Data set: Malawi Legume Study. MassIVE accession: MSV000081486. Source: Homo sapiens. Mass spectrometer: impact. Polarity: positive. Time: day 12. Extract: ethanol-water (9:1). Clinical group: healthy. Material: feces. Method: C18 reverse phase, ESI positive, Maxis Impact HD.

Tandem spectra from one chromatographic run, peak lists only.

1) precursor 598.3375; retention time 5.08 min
#mz, RA
162.058, 3152
166.088, 887
190.055, 1256
208.062, 4260
209.063, 1207
218.173, 1379
233.159, 1010
267.206, 1034
345.178, 1503
346.185, 1576
355.266, 1871
429.226, 1010
470.266, 3669
471.268, 1059
517.115, 961
524.304, 936
595.352, 9999
596.356, 2685

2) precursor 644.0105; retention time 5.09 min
#mz, RA
155.092, 1017
273.116, 959
346.929, 1047
416.245, 1163
446.984, 901
464.309, 930
475.064, 1075
535.260, 843
549.621, 959
560.166, 901
560.432, 959
585.762, 930
602.030, 1570
606.164, 1163
636.775, 872
639.289, 872
641.272, 1424
644.009, 9999

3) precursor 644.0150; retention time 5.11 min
#mz, RA
155.010, 851
177.100, 790
183.024, 1185
196.905, 912
309.020, 912
328.147, 1033
330.251, 821
377.146, 851
555.677, 1033
565.455, 1003
576.641, 973
591.680, 881
594.360, 1033
602.775, 1398
605.149, 851
634.013, 942
641.294, 1185
644.011, 9999

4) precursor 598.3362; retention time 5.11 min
#mz, RA
147.954, 978
162.052, 5922
166.099, 924
190.049, 1549
208.061, 9999
209.061, 1332
239.176, 924
301.202, 951
339.960, 1005
345.184, 4157
346.191, 1359
353.099, 1141
355.268, 3640
470.271, 4047
533.109, 924
550.256, 1141
595.347, 9320
596.354, 3098

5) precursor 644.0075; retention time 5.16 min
#mz, RA
182.115, 807
221.141, 1025
241.077, 807
255.130, 901
328.011, 1180
359.194, 807
395.099, 994
412.752, 901
426.109, 1273
445.028, 931
467.281, 994
479.036, 870
543.186, 1242
602.024, 870
621.792, 870
623.225, 870
629.300, 870
644.013, 9999

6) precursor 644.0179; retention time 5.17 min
#mz, RA
146.096, 851
157.007, 745
251.155, 984
267.123, 958
279.122, 771
298.160, 984
339.150, 745
358.952, 1277
370.054, 904
411.317, 931
440.203, 984
483.293, 931
538.058, 745
593.613, 825
602.033, 1064
603.030, 718
622.028, 1170
644.013, 9999

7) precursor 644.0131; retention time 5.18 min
#mz, RA
160.998, 875
182.079, 909
191.119, 909
201.081, 1077
206.062, 875
329.141, 1246
331.236, 1246
359.720, 909
503.281, 1111
523.935, 943
555.953, 943
559.291, 909
571.004, 1111
597.119, 1111
601.398, 1178
633.992, 1178
634.161, 1010
644.013, 9999

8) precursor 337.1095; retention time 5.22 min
#mz, RA
161.130, 372
202.958, 457
214.902, 440
249.883, 474
266.946, 423
276.708, 372
283.995, 575
305.131, 406
308.128, 423
313.209, 694
316.158, 423
326.143, 575
326.656, 389
333.109, 525
334.980, 372
335.172, 592
335.214, 660
337.106, 9999

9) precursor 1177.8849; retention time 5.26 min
#mz, RA
195.138, 175
215.181, 211
221.155, 143
243.212, 150
275.201, 142
321.259, 172
339.270, 604
357.280, 9999
358.284, 2697
359.287, 296
375.290, 1431
376.295, 352
393.302, 151
767.583, 177
785.591, 4548
786.595, 2387
787.599, 673
788.601, 133

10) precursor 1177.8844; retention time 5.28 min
#mz, RA
175.147, 161
229.189, 167
243.214, 228
321.257, 218
339.266, 536
357.280, 9999
358.285, 2876
359.282, 438
373.274, 171
375.290, 1284
376.295, 420
393.298, 210
767.603, 165
783.574, 234
785.594, 4794
786.595, 2505
787.603, 666
788.597, 187

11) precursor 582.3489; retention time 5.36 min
#mz, RA
128.054, 1446
146.061, 2107
162.057, 2013
174.058, 2737
192.067, 9999
193.072, 1006
199.151, 1132
206.041, 1037
208.061, 2013
208.891, 944
221.158, 1415
337.248, 1006
341.229, 1006
355.259, 2452
356.266, 1761
437.195, 1289
494.249, 944
501.303, 1006

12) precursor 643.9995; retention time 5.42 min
#mz, RA
172.122, 7367
221.136, 6580
248.912, 6843
268.039, 8683
287.070, 7897
295.230, 8159
299.262, 7367
304.089, 7629
317.278, 7367
323.198, 8945
391.199, 7367
444.107, 8945
516.081, 7629
535.424, 7367
572.596, 8945
579.368, 8159
586.799, 8945
641.474, 9999

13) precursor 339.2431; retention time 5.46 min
#mz, RA
83.084, 335
85.100, 413
133.088, 413
189.091, 361
196.941, 361
234.126, 310
235.149, 335
239.069, 323
247.041, 464
247.089, 413
287.234, 374
288.709, 477
302.752, 387
320.143, 413
328.977, 348
336.999, 684
337.047, 503
337.107, 9999

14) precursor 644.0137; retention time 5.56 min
#mz, RA
136.924, 1049
137.138, 853
155.142, 885
169.126, 853
183.141, 1016
217.140, 853
257.152, 885
276.047, 951
287.134, 984
293.213, 951
318.841, 853
386.673, 885
402.066, 853
481.224, 1311
506.004, 1114
576.103, 1180
633.066, 918
644.011, 9999

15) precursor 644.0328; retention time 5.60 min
#mz, RA
163.114, 5893
176.952, 5179
186.053, 5713
187.081, 5000
209.064, 5713
209.083, 5354
259.205, 6247
422.713, 5354
424.253, 5713
435.187, 6786
548.031, 6247
575.692, 6961
598.324, 6068
602.030, 7675
628.823, 7320
640.402, 7499
641.003, 9999
642.435, 7499

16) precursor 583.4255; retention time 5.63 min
#mz, RA
124.920, 310
293.151, 280
293.180, 1048
294.186, 287
300.844, 241
311.192, 9330
312.198, 1615
327.169, 396
329.159, 411
329.202, 9999
330.207, 1064
347.211, 3711
348.212, 1537
458.205, 264
467.184, 287
545.645, 310
561.743, 349
583.423, 9076

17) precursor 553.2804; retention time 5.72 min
#mz, RA
205.073, 885
221.097, 944
228.986, 1210
255.096, 1003
260.245, 1150
339.291, 944
405.212, 973
407.225, 885
421.248, 1003
449.243, 1268
465.229, 973
480.210, 885
508.050, 1033
525.273, 885
527.295, 856
551.284, 914
551.329, 1062
553.280, 9999

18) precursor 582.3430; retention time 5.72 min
#mz, RA
140.073, 1016
158.090, 962
162.034, 1150
162.056, 3850
208.035, 1577
208.062, 9999
209.067, 1417
223.212, 936
295.070, 802
299.133, 909
313.267, 1337
351.052, 749
506.882, 749
534.265, 1096
548.336, 829
565.329, 1525
577.306, 856
579.325, 1711

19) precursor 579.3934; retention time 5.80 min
#mz, RA
183.073, 125
299.188, 231
309.128, 125
309.179, 1060
310.181, 276
313.148, 123
313.279, 151
315.192, 125
327.185, 5468
328.187, 773
331.177, 271
345.150, 433
345.196, 9999
346.198, 1559
347.204, 282
348.200, 128
368.216, 125
579.394, 6874

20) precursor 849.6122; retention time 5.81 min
#mz, RA
99.118, 149
309.178, 321
310.179, 291
313.170, 138
315.192, 748
327.184, 3662
328.187, 430
329.182, 146
345.123, 142
345.197, 5248
346.199, 1139
347.195, 288
350.196, 157
579.279, 243
579.394, 9999
580.395, 2888
581.397, 751
583.382, 239

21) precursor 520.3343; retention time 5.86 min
#mz, RA
104.109, 1461
105.111, 674
123.072, 674
169.104, 702
183.056, 731
184.075, 9999
247.094, 1152
277.042, 815
313.287, 702
322.994, 731
355.191, 927
368.397, 787
381.987, 731
394.113, 759
456.129, 815
481.233, 702
502.343, 899
520.338, 8539

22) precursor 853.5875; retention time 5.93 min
#mz, RA
80.948, 393
118.090, 419
184.073, 571
233.183, 444
257.022, 495
313.268, 457
399.250, 470
435.992, 470
450.246, 787
454.276, 482
476.287, 584
481.775, 393
485.159, 495
505.225, 444
509.796, 406
538.720, 533
684.170, 431
853.592, 9999

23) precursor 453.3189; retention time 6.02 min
#mz, RA
76.900, 274
155.013, 412
198.054, 333
200.146, 190
216.065, 549
239.232, 179
257.247, 232
282.280, 1183
313.275, 9999
314.278, 1351
371.003, 174
393.245, 438
394.244, 232
436.282, 1927
437.290, 190
449.198, 306
451.298, 280
453.321, 972

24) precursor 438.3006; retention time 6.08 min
#mz, RA
155.016, 1288
168.103, 949
177.092, 983
200.080, 1084
255.116, 1186
255.215, 915
266.290, 3322
268.261, 1492
280.165, 915
285.183, 915
299.262, 4304
313.288, 1390
322.318, 983
346.248, 1186
420.270, 1423
422.270, 1288
433.274, 1017
438.304, 9999

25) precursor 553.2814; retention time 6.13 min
#mz, RA
203.141, 833
359.239, 884
409.231, 757
422.239, 833
423.267, 1540
435.212, 1035
449.233, 1590
467.241, 1010
472.252, 1642
485.259, 783
523.250, 909
523.281, 934
524.259, 1465
525.270, 859
550.634, 1767
550.801, 833
551.269, 2903
553.280, 9999

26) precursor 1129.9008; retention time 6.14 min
#mz, RA
135.118, 329
149.133, 315
163.149, 417
177.164, 298
195.140, 549
209.156, 383
249.187, 474
263.203, 328
323.276, 643
341.286, 1169
359.296, 9999
360.299, 2654
361.303, 368
735.591, 576
736.599, 388
753.603, 2839
754.607, 1804
755.610, 371

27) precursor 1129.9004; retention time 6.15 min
#mz, RA
163.149, 396
195.140, 510
209.154, 340
237.186, 352
245.227, 477
249.185, 449
263.202, 364
323.274, 643
341.284, 1083
342.290, 350
359.296, 9999
360.300, 2539
361.303, 439
735.591, 994
736.607, 379
753.605, 3620
754.609, 2043
755.614, 576

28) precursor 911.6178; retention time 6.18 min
#mz, RA
86.098, 598
181.131, 713
228.053, 598
274.015, 598
300.807, 735
317.058, 552
407.940, 666
473.282, 782
480.303, 1196
480.344, 621
501.253, 575
635.865, 575
727.606, 828
755.078, 575
800.408, 621
832.019, 759
869.231, 851
911.630, 9999

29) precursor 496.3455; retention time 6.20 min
#mz, RA
104.107, 4599
125.000, 1031
173.020, 400
184.075, 7631
185.077, 595
185.097, 668
195.003, 364
211.973, 328
242.278, 364
311.269, 364
313.270, 485
343.039, 400
355.038, 340
355.308, 388
451.277, 510
466.992, 400
478.327, 413
496.340, 9999

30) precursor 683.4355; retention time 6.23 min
#mz, RA
81.070, 959
170.095, 497
199.094, 497
283.257, 497
301.142, 479
311.271, 568
345.192, 693
345.242, 1510
351.178, 497
357.246, 675
392.200, 497
414.310, 675
481.183, 497
547.603, 497
597.324, 835
598.334, 1048
644.006, 515
683.435, 9999

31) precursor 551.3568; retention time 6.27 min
#mz, RA
142.064, 392
183.104, 392
186.087, 403
244.131, 370
337.160, 392
393.208, 381
407.220, 516
416.818, 359
421.246, 628
451.205, 403
465.241, 370
466.232, 605
488.321, 493
489.181, 359
490.169, 527
525.254, 381
535.272, 527
551.360, 9999

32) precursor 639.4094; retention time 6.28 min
#mz, RA
200.101, 374
200.982, 374
211.082, 361
303.177, 361
315.051, 416
321.208, 361
329.681, 583
347.167, 513
357.230, 596
408.124, 361
452.663, 402
518.011, 374
521.339, 430
572.009, 444
611.880, 374
635.046, 458
637.299, 458
639.411, 9999

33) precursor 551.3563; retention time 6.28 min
#mz, RA
215.088, 176
269.140, 171
297.248, 191
320.262, 162
379.118, 167
421.197, 284
435.221, 167
462.168, 191
465.240, 230
483.740, 181
485.764, 171
506.249, 265
509.212, 289
531.121, 191
546.249, 211
549.140, 191
549.242, 299
551.356, 9999

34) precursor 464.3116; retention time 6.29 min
#mz, RA
98.989, 738
99.042, 690
149.098, 2166
151.084, 738
286.097, 667
292.299, 2332
292.776, 690
294.282, 857
299.069, 690
320.886, 738
327.292, 2332
335.827, 762
341.075, 952
365.113, 690
405.084, 762
419.239, 1095
423.726, 714
464.308, 9999

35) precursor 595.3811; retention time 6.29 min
#mz, RA
114.057, 406
165.170, 406
175.033, 380
213.134, 536
214.121, 393
243.128, 720
319.972, 432
345.194, 837
411.398, 366
412.766, 576
429.956, 393
454.796, 380
470.265, 1125
471.275, 536
488.083, 432
565.517, 406
592.429, 445
595.380, 9999

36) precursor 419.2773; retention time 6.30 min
#mz, RA
149.108, 542
187.075, 463
239.144, 431
246.234, 574
283.118, 463
293.139, 526
339.225, 3125
340.220, 702
343.195, 463
344.227, 446
357.228, 1706
358.107, 446
358.242, 1276
375.241, 1388
406.017, 510
413.665, 463
417.285, 973
419.278, 9999

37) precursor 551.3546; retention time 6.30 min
#mz, RA
153.017, 395
227.042, 486
232.116, 425
243.132, 501
254.924, 410
281.105, 425
283.264, 623
357.234, 410
421.203, 760
422.282, 471
455.380, 547
465.223, 410
499.654, 410
503.231, 410
505.135, 410
509.268, 471
518.040, 486
551.356, 9999

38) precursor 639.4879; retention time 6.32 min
#mz, RA
247.245, 149
321.211, 1734
322.213, 344
337.108, 319
339.222, 8822
340.225, 1576
341.228, 137
343.217, 225
345.238, 201
357.232, 9999
358.235, 1712
359.248, 237
366.224, 137
375.245, 3178
376.247, 940
377.242, 253
380.244, 140
639.488, 8544

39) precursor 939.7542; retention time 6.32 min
#mz, RA
321.212, 1052
322.217, 231
339.222, 4636
340.225, 682
341.227, 181
345.240, 925
357.232, 4965
358.236, 937
359.240, 234
375.244, 2073
376.247, 548
639.488, 9999
640.492, 4074
641.493, 809
642.490, 164
643.475, 128

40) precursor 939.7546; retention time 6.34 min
#mz, RA
321.212, 809
322.218, 102
339.222, 3723
340.225, 724
341.225, 128
345.239, 782
357.184, 139
357.233, 4433
358.236, 803
359.240, 121
375.243, 2055
376.249, 487
639.356, 120
639.487, 9999
640.492, 4084
641.492, 903
642.496, 250
643.484, 144

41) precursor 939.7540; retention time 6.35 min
#mz, RA
321.211, 1222
339.222, 5502
340.220, 769
341.223, 292
345.242, 1278
355.217, 240
357.233, 5136
358.242, 907
359.244, 213
375.242, 2149
376.245, 513
637.469, 225
639.373, 268
639.489, 9999
640.491, 3481
641.497, 1159
642.492, 343
644.030, 264

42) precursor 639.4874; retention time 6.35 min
#mz, RA
321.211, 1428
322.221, 387
337.086, 328
337.110, 336
339.154, 378
339.223, 7782
340.224, 840
357.233, 7153
358.236, 1395
359.235, 521
362.246, 328
367.916, 336
375.244, 3579
376.251, 890
497.331, 353
579.488, 345
623.426, 311
639.487, 9999

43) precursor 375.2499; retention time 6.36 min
#mz, RA
83.088, 676
102.055, 588
126.088, 794
138.136, 618
219.147, 676
230.982, 706
236.026, 735
267.163, 765
290.151, 647
339.073, 588
340.229, 529
354.194, 647
355.200, 2059
357.228, 1206
357.289, 618
358.229, 588
375.249, 9999

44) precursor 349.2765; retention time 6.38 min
#mz, RA
95.084, 598
122.075, 655
171.100, 684
179.150, 1396
192.138, 798
238.070, 1054
244.118, 741
263.198, 854
280.297, 684
291.251, 627
293.215, 1083
309.129, 826
320.234, 684
327.036, 741
328.967, 712
343.295, 969
347.291, 655
349.277, 9999

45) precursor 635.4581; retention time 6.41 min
#mz, RA
251.115, 397
255.089, 397
321.235, 649
337.106, 2284
337.209, 1443
338.112, 685
355.218, 6118
356.215, 1202
373.228, 9999
374.230, 2981
375.233, 733
378.235, 409
451.281, 420
453.157, 409
489.693, 397
521.783, 565
576.386, 433
635.456, 5707

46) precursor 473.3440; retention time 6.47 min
#mz, RA
114.055, 810
117.073, 1149
140.069, 946
163.146, 845
237.945, 1047
262.924, 912
271.103, 810
299.260, 9525
300.269, 1351
355.320, 946
356.199, 1014
365.292, 946
408.766, 1317
420.318, 912
433.010, 980
433.052, 845
471.182, 980
473.347, 9999

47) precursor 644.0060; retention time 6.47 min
#mz, RA
118.087, 714
162.071, 714
321.949, 737
329.131, 603
343.223, 9999
344.226, 1071
345.261, 648
347.221, 603
377.217, 826
389.174, 580
404.237, 692
405.341, 692
417.028, 714
467.367, 648
503.220, 603
534.336, 737
587.995, 603
644.012, 5131

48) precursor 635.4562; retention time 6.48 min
#mz, RA
213.084, 143
321.240, 569
337.104, 2624
337.206, 1245
337.295, 147
338.105, 389
338.204, 274
343.229, 471
355.219, 7157
356.161, 156
356.220, 1482
357.226, 430
373.228, 4533
374.224, 393
375.232, 274
378.226, 213
633.445, 147
635.457, 9999

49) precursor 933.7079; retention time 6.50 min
#mz, RA
337.207, 1110
338.211, 278
343.223, 3183
344.225, 132
355.217, 4614
356.220, 944
357.219, 233
373.173, 128
373.227, 3506
374.232, 689
375.236, 110
635.350, 194
635.457, 9999
636.460, 4035
637.464, 882
638.470, 170
639.453, 107
641.478, 285

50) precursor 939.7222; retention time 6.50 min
#mz, RA
343.224, 9999
344.227, 1722
345.233, 323
355.220, 352
356.218, 193
359.211, 123
373.228, 254
374.228, 158
635.458, 234
636.460, 431
637.463, 496
638.472, 138
639.447, 174
641.474, 2632
642.477, 1115
643.484, 196

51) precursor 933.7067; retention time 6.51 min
#mz, RA
337.207, 947
338.207, 164
343.224, 2373
355.218, 5693
356.221, 1072
357.226, 159
373.229, 3608
374.236, 732
377.222, 162
635.291, 150
635.458, 9999
635.594, 188
636.457, 4074
637.388, 171
637.461, 851
638.474, 152
639.460, 197
641.469, 389

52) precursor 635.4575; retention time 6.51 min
#mz, RA
201.120, 367
236.138, 350
321.240, 1136
322.238, 530
337.104, 3103
337.210, 2162
338.105, 461
338.211, 632
355.217, 9999
356.220, 2170
357.245, 402
373.230, 6718
374.232, 1025
398.259, 333
486.312, 325
488.294, 384
633.394, 402
635.458, 8334

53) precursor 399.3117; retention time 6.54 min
#mz, RA
101.071, 668
136.065, 477
185.132, 534
213.116, 611
296.293, 458
308.048, 458
313.134, 572
315.157, 515
318.038, 630
329.952, 439
341.097, 515
355.222, 534
366.011, 458
366.948, 534
377.996, 649
380.271, 477
388.799, 458
399.308, 9999

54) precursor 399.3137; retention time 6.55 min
#mz, RA
95.086, 900
97.102, 767
132.972, 900
149.099, 1376
151.985, 926
177.012, 873
195.076, 793
226.948, 900
262.974, 820
294.297, 1058
314.236, 1005
338.211, 793
343.220, 1614
354.128, 873
355.057, 1402
377.980, 1111
388.009, 1005
399.310, 9999

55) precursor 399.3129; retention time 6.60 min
#mz, RA
80.950, 1219
121.101, 742
122.100, 495
131.002, 583
133.970, 778
149.099, 512
184.086, 583
243.099, 618
298.177, 512
299.187, 1149
317.202, 2191
318.204, 865
341.294, 530
347.227, 618
373.228, 831
390.221, 495
397.293, 707
399.309, 9999

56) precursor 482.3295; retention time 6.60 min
#mz, RA
99.985, 1077
149.134, 976
159.121, 976
182.983, 1145
198.051, 976
225.226, 1246
279.730, 1313
299.268, 1515
313.276, 3838
339.282, 2390
341.305, 9999
342.308, 1515
349.159, 1044
439.241, 976
465.365, 1145
465.390, 1683
466.403, 943
480.316, 1616

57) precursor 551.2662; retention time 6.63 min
#mz, RA
225.139, 369
316.145, 369
392.199, 537
407.226, 762
421.211, 353
421.243, 305
423.249, 313
435.221, 497
493.225, 385
495.290, 369
507.244, 401
508.250, 353
523.269, 1756
524.273, 898
548.054, 313
548.282, 321
548.368, 353
551.265, 9999

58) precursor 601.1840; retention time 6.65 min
#mz, RA
469.132, 4943
470.143, 3462
471.135, 2483
472.135, 1709
473.141, 3257
483.152, 1572
484.153, 1185
485.163, 1412
486.158, 2666
570.184, 1321
571.206, 5170
572.155, 1481
572.204, 1891
572.242, 1344
573.202, 2573
574.216, 1709
575.204, 3235
599.201, 9999

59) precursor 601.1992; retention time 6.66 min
#mz, RA
469.133, 2063
470.141, 2071
471.135, 1380
472.142, 1297
473.137, 1040
484.158, 1273
485.140, 990
499.176, 890
501.176, 1198
571.203, 2861
572.155, 1173
572.211, 1348
573.169, 823
573.209, 2405
574.201, 1189
575.190, 1240
599.200, 9999
601.199, 7836

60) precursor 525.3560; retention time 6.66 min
#mz, RA
88.038, 1235
142.028, 964
173.025, 1385
184.077, 1054
272.935, 843
278.108, 903
287.159, 934
339.294, 964
341.296, 1898
342.316, 2710
343.315, 843
374.756, 994
398.242, 843
407.368, 843
421.268, 1326
508.305, 1898
523.322, 1144
525.352, 9999

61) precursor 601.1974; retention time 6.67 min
#mz, RA
455.119, 663
469.138, 1554
470.147, 1461
471.134, 1230
472.140, 831
473.138, 992
483.155, 685
484.165, 906
499.178, 707
570.165, 1009
571.204, 2614
572.164, 917
572.206, 1154
573.207, 1369
574.207, 949
575.203, 1154
599.199, 9999
601.197, 7353

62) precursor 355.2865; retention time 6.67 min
#mz, RA
77.005, 3648
81.072, 3917
109.101, 4865
117.997, 4055
129.073, 4593
135.117, 3917
145.104, 5541
149.135, 5000
245.229, 9999
263.242, 5944
280.297, 3648
288.129, 4865
332.307, 5269
337.280, 8109
338.333, 4189
339.224, 5134
340.275, 5541
340.326, 6758

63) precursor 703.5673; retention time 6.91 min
#mz, RA
87.054, 296
124.998, 1235
184.074, 9999
185.076, 1285
196.093, 408
240.186, 286
363.915, 296
425.109, 327
425.221, 296
427.375, 357
434.766, 316
531.276, 347
566.558, 867
599.046, 337
611.441, 296
644.013, 776
701.387, 347
703.576, 2866

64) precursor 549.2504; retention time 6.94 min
#mz, RA
405.199, 384
405.228, 489
406.214, 696
411.380, 395
420.230, 437
421.232, 727
433.199, 676
447.217, 364
449.243, 395
450.241, 384
461.205, 853
462.200, 478
475.243, 478
493.263, 437
521.250, 1424
522.267, 395
547.348, 447
549.250, 9999

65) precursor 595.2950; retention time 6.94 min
#mz, RA
126.094, 796
168.048, 774
300.146, 774
339.262, 840
345.191, 1947
434.200, 708
447.222, 907
449.230, 708
470.276, 1681
471.274, 1172
480.261, 774
534.265, 840
535.273, 1549
536.268, 1261
567.618, 1040
593.222, 1327
593.288, 1261
595.288, 9999

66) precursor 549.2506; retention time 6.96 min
#mz, RA
131.092, 342
176.997, 503
325.236, 352
389.176, 614
391.200, 352
419.190, 352
421.231, 534
433.204, 1772
447.223, 634
448.233, 846
449.234, 363
463.209, 363
493.255, 835
503.249, 413
521.253, 2074
522.252, 775
546.486, 443
549.253, 9999

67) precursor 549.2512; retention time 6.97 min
#mz, RA
192.034, 561
343.128, 687
353.234, 561
391.189, 733
405.219, 608
420.225, 671
421.245, 998
433.207, 577
449.239, 780
461.191, 780
461.275, 687
493.264, 1498
521.262, 1482
523.269, 1139
546.353, 718
546.495, 780
547.353, 873
549.251, 9999

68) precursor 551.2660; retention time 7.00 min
#mz, RA
393.205, 385
394.220, 247
407.210, 270
408.236, 316
421.206, 472
422.244, 344
423.252, 348
424.248, 257
435.221, 1319
447.182, 270
449.209, 321
461.200, 266
463.223, 454
495.291, 339
523.272, 1521
524.274, 435
549.257, 541
551.267, 9999

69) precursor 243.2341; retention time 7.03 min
#mz, RA
83.088, 1160
107.953, 821
115.070, 1788
125.134, 1498
167.143, 870
178.167, 773
213.007, 1643
223.210, 2030
243.234, 9999

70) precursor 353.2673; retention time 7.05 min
#mz, RA
109.103, 757
132.098, 358
140.070, 358
170.103, 330
175.160, 509
184.078, 715
213.091, 371
277.193, 358
287.210, 495
331.302, 1004
332.987, 316
338.334, 591
349.319, 371
350.264, 316
350.309, 413
351.217, 454
351.244, 344
353.265, 9999

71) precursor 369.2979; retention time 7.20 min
#mz, RA
97.100, 669
125.134, 669
133.084, 760
136.008, 577
157.096, 608
213.018, 912
225.077, 669
262.926, 547
267.270, 729
295.261, 577
299.136, 608
304.989, 729
324.335, 881
326.238, 881
326.330, 638
330.983, 638
346.928, 669
369.297, 9999

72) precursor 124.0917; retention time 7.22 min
#mz, RA
116.974, 9999
120.857, 4566

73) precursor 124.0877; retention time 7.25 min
#mz, RA
116.970, 299
124.088, 9999

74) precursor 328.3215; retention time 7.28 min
#mz, RA
90.971, 478
96.096, 543
105.029, 652
106.045, 696
111.115, 435
145.099, 652
169.987, 587
194.196, 413
265.246, 500
267.274, 761
269.963, 391
281.901, 696
295.924, 435
310.050, 391
310.310, 456
311.221, 478
311.305, 1108
328.325, 9999
